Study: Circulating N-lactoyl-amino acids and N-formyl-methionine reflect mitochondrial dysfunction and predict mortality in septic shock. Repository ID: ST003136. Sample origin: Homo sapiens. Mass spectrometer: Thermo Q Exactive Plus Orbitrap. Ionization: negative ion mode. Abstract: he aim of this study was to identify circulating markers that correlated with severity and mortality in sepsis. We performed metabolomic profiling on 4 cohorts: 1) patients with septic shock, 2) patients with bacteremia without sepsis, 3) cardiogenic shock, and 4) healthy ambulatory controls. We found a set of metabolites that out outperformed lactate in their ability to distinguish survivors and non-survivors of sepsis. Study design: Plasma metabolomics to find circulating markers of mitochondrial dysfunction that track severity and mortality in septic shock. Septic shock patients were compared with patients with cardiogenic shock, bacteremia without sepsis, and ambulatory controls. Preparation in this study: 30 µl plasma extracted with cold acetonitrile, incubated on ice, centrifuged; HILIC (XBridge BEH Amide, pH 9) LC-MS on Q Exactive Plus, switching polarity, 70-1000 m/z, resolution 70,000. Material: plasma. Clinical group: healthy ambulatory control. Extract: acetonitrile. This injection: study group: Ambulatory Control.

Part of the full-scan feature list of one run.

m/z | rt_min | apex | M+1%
115.004 | 6.92 | 1.3e5 | -
373.003 | 6.92 | 9.0e4 | -
134.018 | 6.92 | 6.6e4 | -
341.178 | 6.92 | 6.1e4 | -
80.012 | 6.92 | 5.2e4 | -
255.060 | 6.92 | 4.5e4 | -
171.103 | 6.92 | 4.2e4 | -
343.978 | 6.92 | 3.2e4 | -
102.056 | 6.92 | 2.9e4 | -
143.916 | 6.94 | 1.0e5 | -
126.017 | 6.94 | 9.2e4 | -
143.021 | 6.94 | 7.9e4 | -
118.942 | 6.94 | 6.2e4 | -
164.978 | 6.94 | 3.8e4 | -
137.996 | 6.94 | 3.3e4 | -
342.000 | 6.96 | 4.6e5 | -
299.156 | 6.96 | 6.0e4 | -
140.962 | 6.96 | 3.5e4 | -
293.135 | 6.96 | 3.4e4 | -
530.992 | 6.96 | 3.3e4 | -
300.005 | 6.96 | 3.2e4 | -
138.037 | 6.96 | 3.1e4 | -
503.162 | 6.96 | 3.0e4 | -
537.010 | 6.96 | 2.9e4 | -
296.038 | 6.98 | 4.7e5 | 8
439.033 | 6.98 | 1.1e5 | 17
146.046 | 6.98 | 1.1e5 | -
455.007 | 6.98 | 6.5e4 | -
521.036 | 6.98 | 5.5e4 | -
141.011 | 6.98 | 5.1e4 | -
177.041 | 6.98 | 4.9e4 | -
213.002 | 7.00 | 5.1e4 | -
253.033 | 7.02 | 4.5e4 | -
295.005 | 7.02 | 4.2e4 | -
152.047 | 7.02 | 3.7e4 | -
141.073 | 7.02 | 3.4e4 | -
313.172 | 7.04 | 1.6e5 | -
307.152 | 7.04 | 8.8e4 | -
172.958 | 7.07 | 6.1e5 | -
151.985 | 7.07 | 8.9e4 | -
120.013 | 7.09 | 4.0e5 | -
260.999 | 7.09 | 3.2e5 | 7
165.041 | 7.09 | 2.0e5 | -
71.014 | 7.09 | 8.2e4 | -
343.002 | 7.09 | 7.3e4 | -
74.007 | 7.09 | 4.5e4 | -
240.016 | 7.09 | 4.3e4 | -
82.954 | 7.09 | 3.9e4 | -
79.958 | 7.09 | 3.8e4 | -
382.994 | 7.09 | 3.7e4 | -
179.056 | 7.11 | 2.0e5 | -
119.976 | 7.11 | 1.8e5 | -
122.976 | 7.11 | 1.3e5 | -
300.991 | 7.11 | 8.3e4 | -
103.004 | 7.11 | 6.2e4 | -
320.062 | 7.11 | 4.0e4 | -
276.973 | 7.11 | 3.6e4 | -
149.055 | 7.11 | 3.1e4 | -
141.013 | 7.13 | 4.5e4 | -
239.007 | 7.13 | 3.0e4 | -
137.987 | 7.13 | 3.0e4 | -
85.005 | 7.15 | 3.4e5 | -
191.056 | 7.17 | 1.8e5 | -
344.005 | 7.17 | 7.4e4 | -
163.025 | 7.17 | 5.2e4 | -
149.046 | 7.17 | 4.9e4 | -
425.005 | 7.17 | 3.4e4 | -
154.062 | 7.19 | 7.2e5 | 7
195.051 | 7.19 | 3.6e5 | 8
135.030 | 7.19 | 3.2e5 | -
155.046 | 7.19 | 6.1e4 | -
202.120 | 7.19 | 5.0e4 | -
116.929 | 7.22 | 4.5e5 | -
200.945 | 7.24 | 5.3e4 | -
104.036 | 7.24 | 4.0e4 | -
368.059 | 7.26 | 3.6e4 | -
142.996 | 7.30 | 7.5e4 | -
154.062 | 7.33 | 7.2e5 | -
167.021 | 7.35 | 2.7e5 | 6
114.980 | 7.35 | 5.5e4 | -
221.053 | 7.35 | 4.2e4 | -
118.970 | 7.35 | 3.3e4 | -
100.986 | 7.37 | 2.7e5 | -
107.046 | 7.37 | 1.0e5 | -
139.026 | 7.37 | 5.4e4 | -
286.974 | 7.39 | 9.9e4 | -
116.960 | 7.39 | 3.4e4 | -
246.981 | 7.41 | 3.0e5 | -
345.016 | 7.41 | 1.0e5 | -
302.948 | 7.41 | 5.5e4 | -
384.951 | 7.41 | 3.8e4 | -
181.010 | 7.44 | 5.8e5 | -
204.971 | 7.44 | 1.6e5 | -
220.945 | 7.44 | 9.4e4 | -
270.943 | 7.44 | 4.3e4 | -
352.946 | 7.44 | 3.9e4 | -
182.032 | 7.46 | 4.2e5 | -
182.989 | 7.46 | 5.3e4 | -
274.141 | 7.46 | 4.5e4 | -
328.985 | 7.48 | 1.3e5 | 10
141.023 | 7.50 | 3.7e4 | -
305.023 | 7.52 | 1.2e5 | 10
368.976 | 7.52 | 5.1e4 | -
144.976 | 7.52 | 4.1e4 | -
146.966 | 7.55 | 1.1e5 | -
112.015 | 7.57 | 3.8e4 | -
360.990 | 7.57 | 3.2e4 | -
201.136 | 7.59 | 1.7e5 | 12
263.013 | 7.59 | 1.6e5 | -
183.016 | 7.59 | 8.7e4 | -
410.988 | 7.61 | 6.8e4 | -
344.959 | 7.61 | 6.2e4 | -
196.984 | 7.61 | 4.8e4 | -
387.027 | 7.63 | 4.7e4 | -
223.020 | 7.66 | 1.6e5 | -
426.962 | 7.68 | 3.6e4 | -
116.929 | 7.72 | 6.2e5 | -
143.992 | 7.74 | 3.7e4 | -
262.955 | 7.77 | 1.1e5 | -
364.961 | 7.81 | 8.4e4 | -
380.935 | 7.81 | 4.3e4 | -
191.017 | 7.83 | 6.4e4 | -
200.955 | 7.83 | 4.4e4 | -
116.973 | 7.85 | 8.6e4 | -
298.932 | 7.88 | 7.2e4 | -
278.987 | 7.88 | 3.3e4 | -
282.958 | 7.90 | 1.7e5 | -
200.987 | 7.92 | 5.2e4 | -
446.965 | 7.92 | 3.7e4 | -
187.120 | 7.99 | 2.2e5 | 9
269.124 | 7.99 | 4.3e4 | -
419.114 | 8.05 | 8.3e4 | -
213.086 | 8.05 | 6.2e4 | -
359.093 | 8.05 | 5.8e4 | -
397.048 | 8.05 | 3.6e4 | -
441.096 | 8.05 | 3.5e4 | -
195.086 | 8.07 | 2.8e5 | 8
337.111 | 8.07 | 1.7e5 | 10
277.090 | 8.07 | 1.6e5 | 10
174.102 | 8.07 | 8.3e4 | -
375.067 | 8.07 | 8.3e4 | -
305.048 | 8.07 | 8.3e4 | -
156.078 | 8.07 | 7.1e4 | -
178.060 | 8.07 | 5.2e4 | -
231.063 | 8.07 | 4.3e4 | -
327.177 | 8.07 | 4.3e4 | -
353.085 | 8.07 | 2.9e4 | -
171.075 | 8.07 | 2.9e4 | -
369.198 | 8.09 | 2.3e5 | 14
293.064 | 8.09 | 1.8e5 | -
271.082 | 8.09 | 1.3e5 | -
347.216 | 8.09 | 8.7e4 | -
258.082 | 8.09 | 6.3e4 | -
451.201 | 8.09 | 5.7e4 | -
91.030 | 8.11 | 1.8e5 | -
189.125 | 8.11 | 8.8e4 | -
398.124 | 8.11 | 3.0e4 | -
197.093 | 8.13 | 3.3e4 | -
154.062 | 8.15 | 6.9e5 | -
230.076 | 8.15 | 7.8e4 | -
178.051 | 8.15 | 4.9e4 | -
321.060 | 8.15 | 4.5e4 | -
203.057 | 8.15 | 4.3e4 | -
127.051 | 8.15 | 4.1e4 | -
299.170 | 8.15 | 4.1e4 | -
361.111 | 8.15 | 4.0e4 | -
193.035 | 8.15 | 3.6e4 | -
341.192 | 8.17 | 1.6e5 | 14
333.079 | 8.17 | 1.1e5 | -
320.063 | 8.17 | 6.5e4 | -
118.051 | 8.17 | 6.2e4 | -
355.208 | 8.17 | 3.9e4 | -
199.106 | 8.17 | 3.8e4 | -
105.019 | 8.17 | 3.6e4 | -
265.057 | 8.19 | 1.3e5 | -
313.090 | 8.19 | 8.2e4 | -
241.117 | 8.19 | 6.2e4 | -
131.046 | 8.19 | 5.5e4 | -
327.202 | 8.19 | 5.3e4 | -
136.052 | 8.19 | 5.3e4 | -
229.081 | 8.19 | 5.3e4 | -
331.100 | 8.19 | 4.8e4 | -
423.195 | 8.19 | 4.1e4 | -
115.921 | 8.19 | 3.7e4 | -
325.162 | 8.19 | 3.5e4 | -
319.064 | 8.21 | 6.7e5 | -
227.102 | 8.21 | 2.9e5 | 8
185.091 | 8.21 | 1.9e5 | -
313.186 | 8.21 | 1.5e5 | -
145.092 | 8.21 | 1.0e5 | -
146.095 | 8.21 | 9.6e4 | -
128.035 | 8.21 | 8.6e4 | -
267.094 | 8.21 | 8.2e4 | -
331.182 | 8.21 | 6.8e4 | -
145.103 | 8.21 | 6.7e4 | -
279.073 | 8.21 | 3.2e4 | -
243.075 | 8.21 | 3.2e4 | -
145.091 | 8.21 | 3.2e4 | -
247.166 | 8.21 | 3.0e4 | -
293.176 | 8.23 | 1.6e5 | 20
